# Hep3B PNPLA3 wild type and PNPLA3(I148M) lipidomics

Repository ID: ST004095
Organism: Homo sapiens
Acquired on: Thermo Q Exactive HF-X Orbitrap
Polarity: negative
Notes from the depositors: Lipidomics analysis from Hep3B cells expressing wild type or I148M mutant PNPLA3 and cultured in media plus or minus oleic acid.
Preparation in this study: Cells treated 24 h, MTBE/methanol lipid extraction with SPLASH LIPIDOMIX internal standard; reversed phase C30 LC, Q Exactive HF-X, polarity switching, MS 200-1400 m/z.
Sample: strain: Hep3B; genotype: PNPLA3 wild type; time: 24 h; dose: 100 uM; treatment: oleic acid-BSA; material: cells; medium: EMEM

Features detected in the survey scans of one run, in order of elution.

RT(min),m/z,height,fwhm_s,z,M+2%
9.85,885.0073,8.7e4,7,-,-
9.85,861.5928,7.6e4,4,-,-
9.87,214.4367,2.6e5,12,-,-
9.87,875.9344,2.4e5,6,-,-
9.87,891.2334,2.1e5,9,-,-
9.87,1572.0825,1.3e5,9,1,-
9.87,876.9211,1.3e5,4,-,-
9.87,1613.0616,1.2e5,8,1,66
9.87,232.9312,1.0e5,9,-,-
9.88,1013.4917,3.2e5,8,1,-
9.88,846.5292,2.7e5,15,1,-
9.88,884.4362,2.4e5,5,-,-
9.88,819.5182,2.3e5,12,-,-
9.88,1790.0552,2.2e5,5,1,70
9.88,1081.4782,1.6e5,7,1,-
9.88,222.8778,1.6e5,22,-,-
9.88,742.6314,1.3e5,10,1,-
9.88,967.4963,1.2e5,7,-,-
9.88,216.8790,1.2e5,11,-,-
9.88,233.9299,1.1e5,7,-,-
9.88,1719.0607,1.0e5,5,-,-
9.88,221.1345,9.8e4,6,-,-
9.88,313.2384,6.5e4,23,-,-
9.88,295.2276,5.1e4,10,-,-
9.90,859.5871,3.1e5,9,1,-
9.90,299.9188,3.0e5,19,-,-
9.90,883.0550,2.5e5,7,1,-
9.90,481.3320,1.6e5,13,-,-
9.90,743.5952,1.5e5,9,1,-
9.90,702.5871,1.5e5,13,-,-
9.90,397.3683,1.2e5,58,-,-
9.90,220.8831,1.2e5,7,-,-
9.90,892.2542,1.0e5,4,-,-
9.90,833.4717,9.4e4,8,-,-
9.90,220.8893,8.6e4,8,-,-
9.90,885.0404,8.3e4,4,-,-
9.90,997.5154,8.1e4,5,-,-
9.90,312.1719,6.1e4,9,-,-
9.90,283.1915,5.6e4,12,-,-
9.91,473.2823,2.4e5,10,1,-
9.91,1087.4941,2.2e5,10,1,-
9.91,901.5052,1.3e5,15,-,-
9.91,1155.4810,1.2e5,9,-,-
9.91,221.1543,9.4e4,18,-,-
9.93,841.6272,1.3e5,11,-,-
9.94,922.6107,1.7e5,15,1,-
9.96,836.5439,3.4e5,14,1,17
9.96,804.4778,1.1e5,5,-,-
9.96,664.4768,1.1e5,8,1,-
9.96,344.9789,7.9e4,18,-,-
9.96,710.4774,7.9e4,7,-,-
9.96,204.9398,3.6e4,16,-,-
9.97,900.5765,8.8e4,9,-,-
9.97,239.0921,5.0e4,12,-,-
9.97,203.0596,4.8e4,20,-,-
9.97,285.2071,4.6e4,16,-,-
9.97,275.0762,4.6e4,23,-,-
9.99,718.4818,3.4e5,6,-,-
9.99,977.5365,1.2e5,5,-,-
9.99,407.1685,1.2e5,60,-,-
9.99,329.0324,1.1e5,15,-,-
9.99,228.9053,1.0e5,9,-,-
9.99,869.5322,7.5e4,23,-,-
9.99,754.4641,5.1e4,5,-,-
9.99,775.6169,4.4e4,8,-,-
9.99,242.1757,3.7e4,7,-,-
9.99,426.4032,3.6e4,15,-,-
10.00,220.8770,7.5e4,20,-,-
10.00,875.5628,4.8e4,13,-,-
10.00,359.0707,4.3e4,10,-,-
10.00,430.0691,4.2e4,24,-,-
10.00,234.9291,3.8e4,8,-,-
10.02,763.5613,2.3e5,9,1,-
10.02,384.9351,8.8e4,11,-,-
10.02,232.9862,7.9e4,22,-,-
10.02,236.9296,5.6e4,23,-,-
10.02,304.9137,3.7e4,16,-,-
10.04,1297.7630,1.3e5,10,1,-
10.04,314.1121,5.3e4,19,-,-
10.05,738.5226,1.2e5,7,-,-
10.05,830.5951,4.7e4,14,-,-
10.05,530.3092,4.3e4,7,-,-
10.05,243.1598,3.8e4,17,-,-
10.07,761.4989,6.3e4,9,-,-
10.07,676.4924,5.1e4,9,-,-
10.08,300.0963,1.1e5,37,-,-
10.08,730.5475,1.1e5,7,1,-
10.08,898.4820,1.0e5,7,1,-
10.08,927.5223,1.0e5,7,1,-
10.08,868.5319,8.5e4,21,-,-
10.08,1110.6919,7.8e4,9,1,-
10.08,892.4659,5.4e4,6,-,-
10.08,1299.7696,4.3e4,8,-,-
10.08,215.1284,3.7e4,19,-,-
10.08,265.1477,3.5e4,9,-,-
10.09,830.4947,2.9e5,8,1,-
10.09,862.5601,2.2e5,15,1,22
10.09,876.4996,9.5e4,6,-,-
10.09,785.5333,7.9e4,8,-,-
10.09,529.3895,7.5e4,6,-,-
10.09,780.4800,6.7e4,14,-,-
10.09,740.5241,6.3e4,15,-,-
10.09,619.4663,6.1e4,22,-,-
10.09,310.9308,5.4e4,23,-,-
10.09,316.9476,5.0e4,17,-,-
10.09,960.4544,4.9e4,11,-,-
10.11,769.5032,1.7e5,6,1,-
10.11,813.4896,4.5e4,8,-,-
10.13,759.5635,3.1e5,13,1,12
10.13,1109.6942,8.1e4,11,-,-
10.13,221.8783,5.0e4,19,-,-
10.14,796.5172,2.9e5,13,-,-
10.14,845.5203,6.2e4,9,-,-
10.14,1028.5069,5.2e4,10,1,-
10.14,791.6142,5.2e4,19,-,-
10.14,1848.2101,4.6e4,5,-,-
10.14,804.5751,3.5e4,10,-,-
10.14,468.4498,3.5e4,13,-,-
10.16,744.4974,7.3e4,8,-,-
10.16,1063.6904,6.6e4,8,1,-
10.16,812.5231,6.1e4,7,-,-
10.16,879.5792,5.5e4,12,-,-
10.17,960.5195,1.2e5,14,1,-
10.17,1198.6221,5.6e4,4,-,-
10.17,782.5339,4.6e4,8,-,-
10.17,1272.6281,4.2e4,5,-,-
10.17,482.3354,3.6e4,18,-,-
10.18,1204.6421,1.3e5,7,1,-
10.18,1058.6407,1.1e5,6,1,45
10.18,1152.6251,5.7e4,4,-,-
10.18,884.4912,4.8e4,12,-,-
10.20,297.2432,4.3e4,13,-,-
10.22,618.4503,5.4e4,7,-,-
10.22,315.2537,4.3e4,8,-,-
10.23,895.5344,2.6e5,6,1,-
10.23,789.5254,7.2e4,4,-,-
10.23,954.5018,5.5e4,14,-,-
10.23,239.0922,4.7e4,10,-,-
10.25,986.5341,1.0e5,11,-,-
10.25,788.5172,7.6e4,19,-,-
10.25,527.4663,3.5e4,15,-,-
10.26,918.5478,3.1e5,14,1,-
10.26,797.5317,8.6e4,5,-,-
10.26,1054.5221,6.5e4,12,-,-
10.26,771.5735,5.2e4,24,-,-
10.26,229.1078,3.7e4,8,-,-
10.27,804.4790,3.1e5,7,1,-
10.27,980.5176,6.3e4,10,-,-
10.29,872.4666,1.0e5,6,-,-
10.29,850.6033,7.2e4,6,-,-
10.29,866.4498,4.9e4,5,-,-
10.29,838.5420,4.6e4,6,-,-
10.29,675.4790,4.1e4,6,-,-
10.31,791.5441,1.0e5,21,-,-
10.31,709.5221,6.6e4,11,-,-
10.31,719.5346,4.0e4,16,-,-
10.32,702.5074,7.4e4,16,-,-
10.32,715.6125,6.7e4,19,-,-
10.32,644.4660,6.0e4,5,-,-
10.32,230.9858,4.2e4,10,-,-
10.33,847.5481,2.4e5,8,-,-
10.33,674.4763,1.2e5,21,-,-
10.33,1568.0686,5.0e4,5,-,-
10.33,271.2279,5.0e4,26,-,-
10.33,687.4799,4.7e4,5,-,-
10.37,860.5892,1.5e5,18,-,-
10.37,816.6547,1.0e5,10,-,-
10.37,694.4815,9.4e4,4,-,-
10.37,740.5160,8.7e4,5,-,-
10.37,280.9830,7.4e4,17,-,-
10.38,721.5852,2.2e5,13,1,-
10.38,892.4651,1.9e5,6,-,-
10.38,708.5187,1.5e5,13,-,-
10.38,960.4530,1.1e5,4,-,-
10.38,1526.0190,9.7e4,4,1,-
10.38,720.4837,8.9e4,8,-,-
10.38,683.6093,6.1e4,13,-,-
10.38,831.6470,4.5e4,5,-,-
10.38,398.3715,3.8e4,25,-,-
10.40,1094.6841,3.4e5,9,1,25
10.40,244.9851,1.4e5,82,-,-
10.40,966.4703,1.2e5,10,-,-
10.40,815.5087,8.1e4,9,-,-
10.41,845.5976,1.8e5,13,-,-
10.41,735.5821,1.5e5,22,1,50
10.41,699.6172,1.2e5,12,-,-
10.41,897.5481,8.4e4,15,-,-
10.41,344.9788,8.4e4,14,-,-
10.41,730.6574,6.6e4,9,-,-
10.42,748.6111,1.7e5,12,-,-
10.42,732.6245,1.6e5,15,-,-
10.42,951.5250,1.5e5,22,-,-
10.42,203.0596,6.9e4,15,-,-
10.42,409.3111,6.2e4,8,-,-
10.42,297.1618,5.1e4,30,-,-
10.44,720.5901,2.5e5,15,-,-
10.44,846.5299,1.7e5,10,-,-
10.44,815.6506,1.6e5,9,-,-
10.44,508.4732,1.3e5,7,1,-
10.44,544.4499,1.0e5,7,-,-
10.44,571.4693,7.7e4,7,-,-
10.44,474.2856,6.1e4,10,-,-
10.44,801.6135,5.4e4,10,-,-
10.46,285.2071,4.7e4,13,-,-
10.47,823.6238,1.5e5,8,1,-
10.47,861.6132,7.5e4,3,-,-
10.48,760.5578,2.1e5,10,1,-
10.48,856.5313,9.0e4,6,-,-
10.48,752.5420,7.8e4,10,-,-
10.48,527.4661,5.1e4,8,-,-
10.50,800.6083,2.9e5,17,-,-
10.50,953.5367,2.6e5,6,1,-
10.50,700.4919,1.8e5,20,1,-
10.50,1021.5255,6.3e4,6,-,-
10.50,499.4353,5.9e4,9,-,-
10.50,1045.4825,5.9e4,4,-,-
10.50,495.4779,5.6e4,28,-,-
10.51,849.5640,6.6e4,5,-,-
10.51,216.8792,6.5e4,7,-,-
10.51,664.4192,6.4e4,6,-,-
10.51,935.5654,6.0e4,5,-,-
10.53,795.5873,2.1e5,15,-,-
10.53,744.5965,6.1e4,9,-,-
10.53,701.6147,6.0e4,8,-,-
10.54,746.4984,3.0e5,9,-,-
10.54,909.5064,2.8e5,7,1,-
10.54,773.1388,1.1e5,8,-,-
10.54,1548.0694,7.6e4,7,1,-
10.54,879.5800,6.5e4,5,-,-
10.54,227.0921,5.9e4,15,-,-
10.54,242.1759,5.7e4,10,-,-
10.56,214.4398,1.9e5,17,-,-
10.56,903.4911,1.6e5,7,-,-
10.56,779.8392,7.3e4,4,-,-
10.57,794.5563,1.2e5,8,-,-
10.57,481.4622,1.0e5,14,-,-
10.57,728.6026,8.1e4,16,-,-
10.59,739.5096,2.7e5,14,-,-
10.59,795.6348,2.0e5,17,-,-
10.59,812.5850,1.2e5,14,-,-
10.60,816.6033,1.4e5,12,-,-
10.60,467.4466,1.3e5,39,-,-
10.60,688.4948,8.9e4,8,-,-
10.62,861.5442,2.0e5,11,-,-
10.62,747.7128,1.3e5,6,-,-
10.62,302.8326,9.6e4,8,-,-
10.63,747.1775,2.8e5,8,-,-
10.63,1588.1122,1.2e5,7,-,-
10.63,946.5148,1.1e5,9,-,-
10.65,748.4891,2.8e5,10,-,-
10.65,742.6333,2.0e5,12,-,-
10.65,831.5279,1.5e5,12,-,-
10.65,743.5936,1.3e5,24,-,-
10.65,754.5756,1.2e5,6,-,-
10.65,797.5588,1.1e5,10,-,-
10.66,737.5373,2.1e5,14,1,-
10.66,862.5480,1.6e5,7,-,-
10.66,764.5554,1.5e5,11,-,-
10.68,814.5597,3.4e5,22,-,-
10.68,945.5104,1.8e5,12,-,-
10.68,772.5140,1.7e5,9,-,-
10.68,1512.0967,7.9e4,5,-,-
10.69,1586.1049,1.2e5,10,1,-
10.69,701.4969,9.6e4,13,-,-
10.71,1553.1247,3.0e5,9,1,50
10.71,534.4887,2.1e5,8,-,-
10.71,1025.2531,1.7e5,12,-,-
10.72,1027.2531,1.6e5,11,-,-
10.74,770.5740,7.8e4,6,-,-
10.75,481.3321,2.5e5,22,-,-
10.75,811.5816,1.1e5,4,-,-
10.75,844.5961,9.8e4,5,-,-
10.75,1656.1169,9.6e4,4,-,-
10.75,795.5875,9.4e4,12,-,-
10.77,820.5705,1.2e5,10,-,-
10.78,815.6499,2.9e5,11,1,-
10.78,977.7660,1.4e5,5,-,-
10.78,849.5658,1.3e5,5,-,-
10.78,873.5516,7.4e4,5,-,-
10.78,761.6046,7.3e4,4,-,-
10.80,701.5838,2.4e5,11,1,-
10.80,1454.0987,2.1e5,7,-,-
10.80,479.3509,2.0e5,8,1,-
10.80,559.2275,1.6e5,6,-,-
10.80,433.3295,1.4e5,4,-,-
10.80,210.8836,1.1e5,7,-,-
10.80,771.5196,1.0e5,8,-,-
10.80,315.2538,9.1e4,7,-,-
10.80,728.6028,8.2e4,7,-,-
10.80,230.9555,7.2e4,7,-,-
10.81,733.5012,3.2e5,6,1,-
10.81,365.3424,3.0e5,6,-,-
10.81,796.5140,2.9e5,9,1,-
10.81,473.3439,2.6e5,6,1,-
10.81,557.2287,2.5e5,6,-,-
10.81,455.4104,2.3e5,8,-,-
10.81,264.9342,1.8e5,7,-,-
10.81,425.3999,1.6e5,12,-,-
10.81,483.4418,1.4e5,10,1,-
10.81,553.3377,1.4e5,5,-,-
10.81,339.1995,1.3e5,11,-,-
10.81,313.2384,1.2e5,8,-,-
10.81,397.3685,1.2e5,12,-,-
10.81,242.1758,1.0e5,13,-,-
10.81,730.5809,9.3e4,11,-,-
10.81,204.0409,8.5e4,5,-,-
10.81,421.2259,7.0e4,4,-,-
10.83,475.3597,3.2e5,5,1,-
10.83,722.6166,3.2e5,10,1,-
10.83,659.4659,2.6e5,8,1,-
10.83,781.6313,2.6e5,11,-,-
10.83,531.3496,2.4e5,6,-,-
10.83,1026.2534,2.1e5,5,-,-
10.83,485.2726,1.7e5,4,-,-
10.83,1556.0880,1.5e5,9,1,-
10.83,511.3259,1.5e5,4,-,-
10.83,226.9654,1.3e5,3,-,-
10.83,297.1622,1.2e5,13,-,-
10.83,206.9722,1.0e5,17,-,-
10.83,267.0096,8.5e4,8,-,-
10.83,1579.1406,7.1e4,5,-,-
10.84,562.2289,2.9e5,6,-,-
10.84,761.5325,2.5e5,6,-,-
10.84,325.1841,2.4e5,7,-,-
10.84,1453.0954,2.2e5,7,-,-
10.84,1582.1040,1.9e5,9,1,60
10.84,727.5998,1.7e5,41,-,-
10.84,297.1529,1.3e5,10,-,-
10.84,329.2332,1.2e5,7,-,-
10.84,606.5100,1.2e5,9,-,-
10.84,481.4624,1.2e5,11,-,-
10.84,411.3842,1.2e5,8,-,-
10.84,232.9862,1.1e5,7,-,-
10.84,504.3544,1.1e5,6,-,-
10.84,798.5361,1.1e5,5,-,-
10.84,1455.1034,1.0e5,7,-,-
10.84,211.0971,7.0e4,9,-,-
10.84,285.2070,5.9e4,8,-,-
10.85,439.4151,1.6e5,37,-,-
10.85,453.4310,1.5e5,7,-,-
10.85,830.5983,1.2e5,5,-,-
10.85,886.5066,9.8e4,12,-,-
10.85,469.4261,7.5e4,6,-,-
10.87,473.2824,3.2e5,15,1,-
10.87,944.5632,2.9e5,12,1,-
10.87,1456.0571,2.3e5,8,1,-
10.87,735.5811,2.0e5,12,1,-
10.87,762.1257,1.9e5,7,1,-
10.87,756.4085,1.8e5,8,-,-
10.87,768.6813,1.8e5,7,-,-
10.87,1447.1227,1.7e5,4,-,-
10.87,1465.0744,1.5e5,8,-,-
10.87,756.5593,1.0e5,7,-,-
10.89,1594.0841,2.9e5,4,1,65
10.89,762.1123,1.5e5,11,3,-
10.89,831.6472,1.4e5,10,-,-
10.89,1569.0684,1.1e5,5,-,-
10.89,709.4821,1.0e5,6,-,-
10.89,456.4143,7.8e4,6,-,-
10.90,892.4645,1.6e5,7,-,-
10.90,762.8822,1.3e5,5,-,-
10.90,864.5546,1.1e5,8,-,-
10.91,1526.0220,2.3e5,5,1,-
10.96,1620.0993,1.6e5,10,1,-
10.96,767.5205,1.2e5,11,-,-
10.96,1480.1135,1.1e5,4,-,-
10.97,789.9281,2.0e5,5,-,-
10.97,1491.0889,1.6e5,8,1,-
10.97,713.5607,1.6e5,16,-,-
10.97,744.5985,1.0e5,5,-,-
10.97,302.8269,1.0e5,9,-,-
10.99,685.4814,2.6e5,16,-,-
10.99,796.0310,1.9e5,7,-,-
10.99,912.5210,1.6e5,5,-,-
11.00,788.9120,3.1e5,8,-,-
11.00,783.1015,2.1e5,7,-,-
11.00,1588.0514,1.9e5,9,-,-
11.00,1600.0357,1.6e5,5,1,-
11.00,872.4826,1.3e5,9,-,-
11.00,214.1344,1.1e5,22,-,-
11.02,788.9543,2.9e5,5,-,-
11.02,924.4983,2.7e5,8,-,-
11.02,727.6489,1.5e5,10,-,-
11.02,774.5426,1.1e5,5,-,-
11.02,455.4103,9.9e4,10,-,-
11.03,776.9344,2.1e5,5,-,-
11.03,453.4309,1.5e5,13,-,-
11.05,720.4969,2.5e5,5,-,-
11.05,1589.0581,1.8e5,8,-,-
11.06,1546.0821,3.4e5,7,1,53
11.06,1570.0824,3.0e5,6,1,61
11.06,1511.0947,2.2e5,12,-,-
11.06,302.8329,1.3e5,4,-,-
11.07,214.4418,2.6e5,5,-,-
11.09,1642.0930,1.3e5,3,-,-
11.10,722.5350,2.8e5,10,-,-
11.10,244.9851,1.8e5,15,-,-
11.10,206.6402,1.0e5,4,-,-
11.12,906.5024,2.3e5,20,-,-
11.12,782.5340,2.1e5,4,-,-
